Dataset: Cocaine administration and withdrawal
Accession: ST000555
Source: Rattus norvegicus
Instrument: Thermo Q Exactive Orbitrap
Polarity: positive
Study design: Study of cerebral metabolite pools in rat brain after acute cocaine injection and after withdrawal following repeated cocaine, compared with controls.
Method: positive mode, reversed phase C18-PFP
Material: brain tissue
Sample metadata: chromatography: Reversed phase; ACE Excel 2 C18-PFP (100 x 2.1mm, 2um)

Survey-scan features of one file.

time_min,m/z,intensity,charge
0.55,506.6,3.5e4,-
0.55,662.5,3.3e4,-
0.55,695.5,3.1e4,-
0.55,593.0,3.1e4,-
0.55,550.8,3.0e4,-
0.55,764.1,3.0e4,-
0.55,675.5,2.8e4,-
0.55,585.7,2.6e4,-
0.56,303.9,8.7e4,-
0.56,161.1,6.1e4,-
0.56,176.9,5.8e4,-
0.56,513.9,5.7e4,-
0.56,254.9,5.6e4,-
0.56,120.3,5.5e4,-
0.56,514.7,5.1e4,-
0.56,286.6,5.0e4,-
0.56,332.7,4.7e4,-
0.56,537.5,4.2e4,-
0.56,600.8,4.0e4,-
0.56,438.9,4.0e4,-
0.56,443.9,3.9e4,-
0.56,403.6,3.9e4,-
0.56,445.9,3.9e4,1
0.56,429.3,3.7e4,-
0.56,118.4,3.6e4,-
0.56,458.6,3.5e4,-
0.56,629.0,3.2e4,-
0.56,303.1,3.2e4,-
0.56,473.7,3.0e4,-
0.56,486.0,3.0e4,-
0.56,431.4,2.9e4,-
0.56,616.2,2.9e4,-
0.56,366.2,2.8e4,-
0.56,282.9,2.7e4,-
0.56,485.4,2.6e4,-
0.56,534.0,2.6e4,-
0.56,304.6,8.6e4,-
0.56,265.2,7.2e4,1
0.56,262.7,6.9e4,-
0.56,401.7,6.5e4,-
0.56,515.8,5.0e4,-
0.56,423.2,4.6e4,-
0.56,586.9,3.9e4,-
0.56,529.8,3.7e4,-
0.56,658.1,3.5e4,-
0.56,348.4,3.2e4,-
0.56,544.8,3.1e4,-
0.56,584.7,3.0e4,-
0.56,756.0,3.0e4,-
0.56,332.0,3.0e4,-
0.56,705.7,2.9e4,-
0.56,502.0,2.9e4,-
0.56,638.7,2.8e4,-
0.56,352.9,2.7e4,-
0.56,559.6,2.7e4,-
0.57,300.9,7.7e4,-
0.57,468.8,4.0e4,-
0.57,701.9,3.9e4,-
0.57,201.1,3.3e4,-
0.57,424.7,2.6e4,-
0.57,504.2,2.6e4,-
0.58,215.1,8.9e4,-
0.58,399.1,2.6e4,-
0.59,298.4,3.7e4,-
0.59,608.2,2.7e4,-
0.59,976.2,2.7e4,-
0.59,624.9,4.0e4,-
0.59,136.3,3.4e4,-
0.59,897.7,3.1e4,-
0.59,873.3,2.9e4,-
0.59,793.6,2.9e4,-
0.59,741.9,2.8e4,-
0.59,456.5,2.6e4,-
0.59,759.3,2.6e4,-
0.60,571.9,5.6e4,-
0.60,716.7,4.5e4,-
0.60,901.3,4.4e4,-
0.60,260.9,3.9e4,-
0.60,627.0,3.4e4,-
0.60,227.1,3.0e4,-
0.60,648.9,2.9e4,-
0.60,478.3,2.7e4,-
0.60,594.7,9.7e4,1
0.60,510.9,9.7e4,-
0.60,159.1,8.2e4,-
0.60,526.7,7.9e4,-
0.60,714.5,7.8e4,-
0.60,730.6,7.3e4,-
0.60,109.0,7.1e4,-
0.60,630.8,6.9e4,-
0.60,587.9,6.8e4,1
0.60,223.0,6.7e4,-
0.60,603.7,6.1e4,-
0.60,530.7,5.8e4,-
0.60,678.8,5.7e4,1
0.60,374.9,5.7e4,-
0.60,680.7,4.7e4,-
0.60,580.7,4.6e4,1
0.60,458.9,4.6e4,-
0.60,746.6,4.4e4,-
0.60,97.2,4.2e4,-
0.60,428.8,4.1e4,-
0.60,662.0,4.1e4,-
0.60,444.9,4.0e4,-
0.60,739.0,3.8e4,-
0.60,293.0,3.8e4,-
0.60,549.3,3.7e4,-
0.60,383.9,3.6e4,-
0.60,749.7,3.5e4,-
0.60,682.0,3.4e4,-
0.60,683.2,3.3e4,-
0.60,751.0,3.3e4,-
0.60,784.6,3.0e4,-
0.60,932.5,2.9e4,-
0.61,562.5,1.1e5,-
0.61,646.5,1.1e5,-
0.61,478.7,1.0e5,-
0.61,171.0,9.1e4,-
0.61,546.7,8.9e4,-
0.61,662.7,8.7e4,1
0.61,168.3,8.6e4,-
0.61,394.8,6.3e4,-
0.61,462.8,6.3e4,-
0.61,596.8,6.0e4,-
0.61,511.9,5.3e4,-
0.61,798.7,5.2e4,-
0.61,535.8,5.1e4,1
0.61,564.5,4.9e4,-
0.61,503.9,4.9e4,-
0.61,732.6,4.8e4,-
0.61,664.8,4.6e4,1
0.61,739.8,4.6e4,-
0.61,467.9,4.5e4,-
0.61,950.1,4.4e4,1
0.61,814.6,4.4e4,1
0.61,763.5,4.3e4,-
0.61,598.9,4.2e4,-
0.61,673.9,4.2e4,-
0.61,672.0,4.1e4,-
0.61,766.6,4.1e4,-
0.61,480.8,3.9e4,-
0.61,741.2,3.9e4,-
0.61,629.9,3.7e4,-
0.61,839.8,3.7e4,1
0.61,575.2,3.4e4,-
0.61,926.8,3.4e4,1
0.61,791.5,3.3e4,-
0.61,344.9,3.3e4,-
0.61,548.7,3.2e4,-
0.61,672.8,3.2e4,-
0.61,632.7,3.1e4,-
0.61,760.1,2.9e4,-
0.61,898.6,2.7e4,-
0.61,885.7,2.6e4,-
0.62,85.1,9.7e4,-
0.62,442.8,8.7e4,-
0.62,646.8,8.5e4,-
0.62,519.8,6.4e4,-
0.62,451.8,5.7e4,-
0.62,682.7,5.1e4,1
0.62,621.9,5.1e4,-
0.62,687.8,4.9e4,1
0.62,639.7,4.9e4,-
0.62,781.9,4.9e4,-
0.62,200.2,4.8e4,-
0.62,856.7,4.8e4,-
0.62,657.2,4.8e4,-
0.62,831.3,4.7e4,-
0.62,710.7,4.6e4,-
0.62,528.8,4.5e4,-
0.62,284.1,4.5e4,-
0.62,934.4,4.5e4,1
0.62,719.8,4.3e4,1
0.62,755.6,4.2e4,-
0.62,723.7,4.1e4,-
0.62,605.1,4.0e4,-
0.62,548.2,4.0e4,-
0.62,886.8,4.0e4,-
0.62,832.7,3.9e4,-
0.62,612.8,3.9e4,-
0.62,674.5,3.8e4,-
0.62,850.6,3.8e4,-
0.62,686.8,3.7e4,-
0.62,769.6,3.5e4,-
0.62,552.1,3.5e4,-
0.62,842.8,3.5e4,-
0.62,605.8,3.4e4,-
0.62,635.7,3.3e4,-
0.62,666.8,3.3e4,-
0.62,641.6,3.3e4,1
0.62,498.7,3.3e4,-
0.62,721.3,3.2e4,-
0.62,522.2,3.1e4,-
0.62,992.6,3.1e4,-
0.62,701.5,3.1e4,-
0.62,904.2,3.0e4,-
0.62,781.0,2.9e4,-
0.62,676.8,2.9e4,-
0.62,570.2,2.7e4,-
0.62,226.2,2.7e4,-
